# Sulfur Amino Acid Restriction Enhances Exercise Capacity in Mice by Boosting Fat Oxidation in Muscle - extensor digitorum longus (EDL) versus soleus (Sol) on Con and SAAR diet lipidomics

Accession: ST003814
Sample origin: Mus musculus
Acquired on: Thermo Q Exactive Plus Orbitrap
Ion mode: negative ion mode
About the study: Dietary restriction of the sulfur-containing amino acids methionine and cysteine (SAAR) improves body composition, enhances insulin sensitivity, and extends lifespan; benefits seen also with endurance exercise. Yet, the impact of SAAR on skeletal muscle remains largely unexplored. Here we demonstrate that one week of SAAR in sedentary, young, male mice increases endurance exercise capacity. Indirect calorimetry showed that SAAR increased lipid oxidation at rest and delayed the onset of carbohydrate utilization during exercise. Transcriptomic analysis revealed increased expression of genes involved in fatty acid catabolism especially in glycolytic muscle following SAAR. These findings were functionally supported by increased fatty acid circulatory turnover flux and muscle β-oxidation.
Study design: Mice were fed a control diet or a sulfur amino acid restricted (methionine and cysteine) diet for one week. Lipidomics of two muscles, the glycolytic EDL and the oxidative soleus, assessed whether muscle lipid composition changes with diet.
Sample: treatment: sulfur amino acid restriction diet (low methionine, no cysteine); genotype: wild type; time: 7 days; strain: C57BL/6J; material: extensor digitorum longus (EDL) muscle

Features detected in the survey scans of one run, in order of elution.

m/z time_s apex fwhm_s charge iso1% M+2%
241.057 632 1.9e4 6 - - -
793.541 632 1.5e4 16 - - -
265.108 632 1.4e4 10 - - -
240.059 634 2.4e4 7 - - -
214.153 634 1.6e4 9 - - -
309.207 634 1.5e4 24 - - -
347.151 634 1.4e4 16 - - -
437.400 635 3.8e4 10 - - -
353.306 635 2.8e4 41 - - -
241.072 635 2.2e4 17 - - -
220.147 635 2.2e4 29 - - -
323.189 635 2.1e4 44 - - -
307.157 635 2.1e4 13 - - -
401.182 635 1.7e4 13 - - -
205.160 635 1.6e4 23 - - -
229.970 635 1.4e4 14 - - -
415.322 637 4.5e4 11 - - -
427.234 637 2.9e4 16 - - -
467.410 637 2.4e4 13 - - -
615.475 637 2.1e4 7 - - -
503.229 637 2.0e4 40 - - -
707.958 637 2.0e4 16 - - -
867.651 638 4.2e4 11 1 72 58
669.459 638 3.9e4 13 - - -
395.244 638 2.9e4 16 - - -
705.961 638 2.3e4 48 - - -
465.341 638 1.8e4 10 - - -
329.233 638 1.4e4 10 - - -
689.966 640 4.8e4 53 - - -
403.264 640 4.3e4 17 - - -
761.930 640 4.3e4 7 - - -
701.334 640 2.2e4 40 - - -
353.270 640 2.0e4 21 - - -
209.082 640 1.7e4 23 - - -
818.672 640 1.6e4 10 - - -
351.291 641 2.7e4 40 - - -
373.045 641 2.5e4 17 - - -
212.911 641 2.2e4 39 - - -
413.155 641 1.7e4 16 - - -
655.123 642 9.4e4 9 1 60 45
255.103 642 2.5e4 29 - - -
404.105 642 1.9e4 6 - - -
287.150 642 1.9e4 14 - - -
206.906 644 2.2e4 30 - - -
687.970 644 2.1e4 30 - - -
203.905 644 2.1e4 34 - - -
704.963 644 1.8e4 20 - - -
701.608 644 1.7e4 13 - - -
329.249 645 4.6e4 9 - - -
688.967 645 4.1e4 47 - - -
467.239 645 3.8e4 14 - - -
514.325 645 2.3e4 37 - - -
761.391 645 2.0e4 34 - - -
223.098 645 1.6e4 13 - - -
412.161 645 1.5e4 10 - - -
245.895 645 1.3e4 10 - - -
761.945 647 2.9e4 10 - - -
764.281 647 2.3e4 13 - - -
753.576 647 2.3e4 39 - - -
361.190 647 1.8e4 13 - - -
211.062 647 1.7e4 7 - - -
501.205 647 1.7e4 20 - - -
848.566 648 8.2e4 18 1 49 -
736.220 648 2.5e4 10 - - -
874.484 648 2.0e4 18 - - -
464.287 648 1.8e4 7 - - -
293.139 648 1.6e4 21 - - -
399.221 648 1.6e4 7 - - -
239.165 650 2.2e4 11 - - -
554.313 650 2.1e4 7 - - -
761.909 650 2.0e4 7 - - -
679.632 650 2.0e4 7 - - -
379.083 650 1.9e4 6 - - -
256.822 650 1.5e4 13 - - -
453.205 651 2.9e4 99 - - -
215.165 651 2.6e4 46 - - -
339.145 651 2.4e4 27 - - -
285.171 651 2.4e4 104 - - -
285.098 651 2.2e4 17 - - -
477.197 652 5.5e4 10 - - -
359.171 652 4.2e4 21 - - -
271.155 652 4.0e4 8 - - -
665.965 652 3.2e4 13 - - -
343.140 652 3.1e4 100 - - -
587.266 652 3.0e4 109 - - -
758.939 652 2.4e4 9 - - -
697.462 654 1.1e5 7 - - -
433.113 654 8.9e4 11 - - -
393.268 654 8.7e4 10 - - -
484.213 654 6.8e4 8 - - -
395.195 654 6.8e4 11 - - -
351.220 654 5.6e4 8 - - -
213.113 654 5.6e4 20 - - -
301.129 654 5.5e4 17 - - -
435.314 654 5.4e4 11 - - -
431.112 654 5.0e4 10 - - -
559.201 654 4.8e4 7 - - -
631.422 654 4.6e4 7 - - -
317.161 654 4.5e4 16 - - -
218.877 654 4.4e4 163 - - -
613.541 654 4.1e4 7 - - -
283.155 654 4.0e4 17 - - -
435.115 654 3.9e4 8 - - -
237.150 654 3.7e4 10 - - -
432.114 654 3.7e4 7 - - -
311.150 654 3.7e4 109 - - -
255.625 654 3.4e4 7 - - -
289.129 654 3.1e4 24 - - -
401.218 654 3.0e4 107 - - -
355.158 654 3.0e4 10 - - -
221.889 654 2.0e4 7 - - -
787.623 654 2.0e4 14 - - -
415.197 654 2.0e4 56 - - -
249.114 654 1.7e4 16 - - -
460.344 655 8.7e4 10 1 34 -
583.245 655 8.4e4 13 - - -
420.069 655 6.5e4 6 - - -
323.221 655 4.8e4 10 - - -
431.194 655 4.7e4 11 - - -
215.129 655 4.5e4 11 - - -
283.119 655 4.0e4 7 - - -
269.140 655 3.9e4 36 - - -
983.876 655 3.8e4 11 - - -
333.156 655 3.3e4 57 - - -
675.989 655 3.1e4 27 - - -
459.230 655 1.7e4 8 - - -
221.852 655 1.5e4 8 - - -
340.211 657 1.0e5 11 - - -
216.880 657 7.7e4 127 - - -
430.113 657 6.3e4 10 - - -
327.218 657 4.3e4 36 - - -
271.192 657 4.1e4 60 - - -
427.114 657 3.9e4 13 - - -
665.248 657 2.9e4 11 - - -
396.146 657 2.8e4 8 - - -
331.177 657 2.8e4 94 - - -
662.970 657 2.7e4 17 - - -
275.150 657 2.2e4 43 - - -
280.958 657 1.7e4 13 - - -
305.249 658 7.5e4 34 - - -
737.642 658 4.5e4 8 - - -
313.130 658 3.4e4 40 - - -
763.288 658 3.0e4 17 - - -
375.166 658 2.6e4 14 - - -
553.374 658 2.6e4 14 - - -
229.181 658 2.6e4 7 - - -
245.984 658 2.5e4 36 - - -
597.401 658 2.4e4 10 - - -
229.970 658 2.2e4 51 - - -
479.356 659 2.9e4 24 - - -
235.171 659 2.0e4 21 - - -
896.566 661 9.2e4 17 1 61 26
761.931 661 3.8e4 69 1 53 -
877.484 661 2.4e4 30 - - -
411.348 661 2.2e4 14 - - -
347.171 661 1.9e4 9 - - -
347.151 661 1.9e4 17 - - -
753.577 662 2.1e4 57 - - -
711.009 664 3.1e4 109 - - -
836.508 664 2.7e4 10 1 68 -
209.118 664 2.1e4 113 - - -
314.168 664 1.8e4 10 - - -
229.072 664 1.4e4 14 - - -
459.327 665 8.5e4 16 1 35 -
527.293 665 6.7e4 13 1 44 -
808.612 665 2.3e4 53 - - -
263.853 665 2.2e4 44 - - -
383.169 665 1.9e4 13 - - -
304.935 665 1.6e4 9 - - -
255.106 667 7.0e4 16 - - -
755.652 667 2.3e4 44 - - -
819.650 667 2.1e4 26 - - -
741.619 667 2.0e4 9 - - -
293.140 667 1.9e4 54 - - -
253.181 667 1.7e4 14 - - -
371.208 667 1.6e4 17 - - -
477.235 667 1.6e4 10 - - -
381.337 668 2.8e4 36 - - -
705.962 668 2.6e4 59 - - -
872.566 668 2.5e4 10 - - -
514.325 668 2.3e4 62 - - -
863.066 668 1.9e4 40 - - -
241.072 668 1.8e4 54 - - -
353.216 668 1.7e4 7 - - -
287.223 668 1.7e4 17 - - -
469.029 669 5.5e4 66 - - -
981.859 669 5.2e4 10 1 70 -
345.282 669 2.7e4 6 - - -
759.971 669 2.4e4 20 3 178 -
876.487 669 1.7e4 14 - - -
286.211 669 1.6e4 16 - - -
350.126 669 1.5e4 19 - - -
220.147 669 1.5e4 19 - - -
317.249 671 7.4e4 24 1 23 -
445.256 671 5.6e4 10 - - -
527.258 671 3.7e4 17 - - -
761.943 671 3.0e4 22 1 63 -
442.090 671 2.9e4 7 - - -
331.140 671 2.7e4 175 - - -
455.166 671 2.4e4 59 - - -
366.226 671 2.3e4 7 - - -
444.087 671 2.0e4 7 - - -
295.119 671 1.5e4 26 - - -
313.174 671 1.2e4 16 - - -
763.275 672 3.6e4 16 - - -
736.229 672 2.6e4 27 - - -
341.206 672 2.1e4 50 - - -
834.604 672 2.1e4 16 - - -
812.590 672 2.1e4 56 - - -
245.139 672 2.0e4 39 - - -
272.232 672 1.8e4 19 - - -
396.147 672 1.7e4 24 - - -
237.113 672 1.7e4 27 - - -
231.124 672 1.6e4 9 - - -
374.222 672 1.5e4 14 - - -
490.302 674 3.3e4 110 - - -
794.498 674 3.3e4 14 - - -
271.082 674 2.3e4 69 - - -
401.302 674 2.1e4 39 - - -
211.062 674 2.0e4 37 - - -
323.150 674 2.0e4 39 - - -
297.207 674 1.5e4 17 - - -
281.395 675 4.4e4 14 - - -
400.322 675 3.2e4 9 - - -
206.906 675 2.7e4 54 - - -
554.284 675 2.2e4 9 - - -
223.020 675 2.0e4 19 - - -
237.077 675 1.9e4 31 - - -
257.212 675 1.7e4 50 - - -
760.277 678 2.9e4 26 - - -
763.256 678 2.5e4 17 - - -
817.211 678 2.4e4 9 - - -
454.172 678 1.9e4 11 - - -
224.028 680 1.1e5 10 - - -
313.079 680 8.5e4 10 - - -
803.197 680 7.2e4 10 1 73 63
240.059 680 5.6e4 10 - - -
495.442 680 5.5e4 11 1 40 -
241.057 680 4.6e4 10 - - -
297.047 680 4.0e4 9 - - -
758.972 680 3.2e4 22 - - -
864.194 680 3.0e4 6 1 87 59
207.066 680 2.1e4 20 - - -
734.959 680 1.9e4 19 - - -
341.233 680 1.5e4 27 - - -
998.770 680 1.5e4 11 - - -
331.264 681 3.8e4 10 - - -
358.312 681 2.3e4 6 - - -
269.103 681 2.1e4 76 - - -
487.307 681 1.9e4 9 - - -
464.287 681 1.9e4 13 - - -
311.259 681 1.4e4 13 - - -
774.642 682 1.6e4 9 - - -
704.963 684 2.1e4 56 - - -
221.082 684 1.7e4 14 - - -
687.570 685 3.4e4 13 - - -
690.544 685 2.5e4 11 - - -
771.665 685 1.7e4 7 - - -
204.940 685 1.6e4 34 - - -
297.207 685 1.4e4 14 - - -
729.143 687 5.5e4 9 1 61 -
355.286 687 5.0e4 39 - - -
385.187 687 2.2e4 29 - - -
339.145 687 1.8e4 9 - - -
231.124 687 1.8e4 7 - - -
371.208 687 1.6e4 6 - - -
475.256 687 1.6e4 11 - - -
662.970 688 2.1e4 20 - - -
415.197 688 2.0e4 23 - - -
503.229 688 2.0e4 56 - - -
463.234 688 1.8e4 9 - - -
239.165 688 1.8e4 26 - - -
687.970 688 1.7e4 10 - - -
291.160 688 1.6e4 10 - - -
253.181 688 1.6e4 17 - - -
351.252 690 6.9e4 10 - - -
493.372 690 2.4e4 26 - - -
731.596 690 2.2e4 7 - - -
347.171 690 2.2e4 30 - - -
415.234 690 1.9e4 20 - - -
407.281 690 1.7e4 21 - - -
666.962 690 1.4e4 14 - - -
336.291 691 3.2e4 7 - - -
209.082 691 2.1e4 47 - - -
387.166 691 2.0e4 31 - - -
307.157 691 1.9e4 9 - - -
289.129 691 1.9e4 30 - - -
203.905 692 2.5e4 62 - - -
265.947 692 2.2e4 103 - - -
223.020 692 1.9e4 20 - - -
741.617 692 1.9e4 26 - - -
245.984 692 1.7e4 19 - - -
257.984 692 1.7e4 9 - - -
203.108 692 1.6e4 6 - - -
473.239 692 1.6e4 17 - - -
527.293 694 1.7e4 16 - - -
489.272 694 1.4e4 14 - - -
507.354 695 2.7e4 13 - - -
509.457 695 2.4e4 9 - - -
759.958 695 2.3e4 36 - - -
315.254 695 1.8e4 10 - - -
763.290 697 2.5e4 19 - - -
343.177 697 2.3e4 77 - - -
251.165 697 1.5e4 20 - - -
243.180 697 1.5e4 17 - - -
333.156 698 2.2e4 36 - - -
778.504 698 1.8e4 14 - - -
593.515 698 1.7e4 7 - - -
267.160 698 1.6e4 10 - - -
736.233 698 1.5e4 7 - - -
924.636 698 1.4e4 10 - - -
479.255 700 2.2e4 62 - - -
287.150 700 2.2e4 60 - - -
707.959 700 2.0e4 52 - - -
701.611 700 1.9e4 19 - - -
389.291 700 1.6e4 13 - - -
201.150 700 1.5e4 14 - - -
369.128 701 2.3e4 39 - - -
983.034 702 2.9e4 13 - - -
383.168 702 2.2e4 40 - - -
501.242 702 1.7e4 10 - - -
388.030 702 1.6e4 10 - - -
290.969 702 1.5e4 10 - - -
212.911 704 2.4e4 60 - - -
786.639 704 2.3e4 56 - - -
353.216 704 2.1e4 34 - - -
215.010 704 1.7e4 10 - - -
837.506 704 1.7e4 17 - - -
339.145 704 1.7e4 10 - - -
679.634 704 1.6e4 7 - - -
429.334 704 1.6e4 16 - - -
345.280 705 2.2e4 11 - - -
475.257 705 1.4e4 10 - - -
706.958 707 4.1e4 63 - - -
998.768 707 1.8e4 29 - - -
295.264 708 1.1e5 19 1 27 -
299.223 708 2.0e4 26 - - -
863.597 708 1.9e4 17 - - -
347.151 708 1.6e4 30 - - -
793.540 708 1.6e4 20 - - -
300.263 708 1.5e4 10 - - -
730.614 708 1.5e4 9 - - -
404.105 710 2.1e4 43 - - -
401.303 710 2.0e4 14 - - -
896.568 710 2.0e4 10 - - -
335.222 710 2.0e4 19 - - -
794.632 710 1.8e4 36 - - -
762.934 710 1.8e4 30 - - -
447.224 710 1.6e4 14 - - -
464.287 710 1.6e4 14 - - -
833.562 710 1.5e4 24 - - -
687.572 711 1.9e4 10 - - -
432.340 711 1.8e4 9 - - -
878.495 711 1.3e4 10 - - -
701.585 712 3.9e4 6 1 50 -
677.540 712 2.2e4 6 - - -
654.302 712 1.8e4 6 - - -
491.225 714 5.8e4 9 - - -
491.318 714 5.7e4 11 - - -
704.559 714 4.4e4 10 1 33 -
771.518 714 3.1e4 6 1 60 -
493.221 714 3.1e4 11 - - -
235.098 714 2.6e4 63 - - -
343.213 714 2.2e4 57 - - -
468.282 714 2.1e4 41 - - -
211.063 714 2.1e4 13 - - -
501.205 714 1.9e4 17 - - -
347.171 714 1.8e4 9 - - -
755.653 714 1.7e4 29 - - -
401.241 714 1.7e4 36 - - -
223.020 714 1.6e4 7 - - -
424.178 714 1.5e4 10 - - -
473.310 714 1.4e4 11 - - -
383.317 715 1.1e5 17 1 24 -
349.242 715 2.7e4 108 - - -
309.101 715 2.7e4 114 - - -
301.202 715 2.5e4 82 - - -
494.224 715 2.2e4 20 - - -
736.226 715 2.1e4 13 - - -
200.904 715 2.1e4 38 - - -
220.147 715 2.1e4 17 - - -
373.011 715 2.0e4 59 - - -
343.176 715 1.9e4 16 - - -
413.156 715 1.9e4 64 - - -
275.169 715 1.8e4 16 - - -
229.072 715 1.6e4 24 - - -
325.129 715 1.4e4 14 - - -
795.587 717 2.6e4 60 - - -
681.980 717 2.3e4 76 - - -
722.588 717 2.0e4 20 - - -
237.077 717 1.8e4 21 - - -
763.285 718 2.7e4 13 - - -
824.624 718 1.7e4 29 - - -
295.155 720 3.9e4 60 - - -
243.899 720 3.8e4 173 - - -
760.309 720 3.5e4 36 - - -
880.513 720 3.4e4 21 - - -
289.129 720 2.8e4 28 - - -
423.112 720 2.7e4 71 - - -
646.954 720 2.3e4 43 - - -
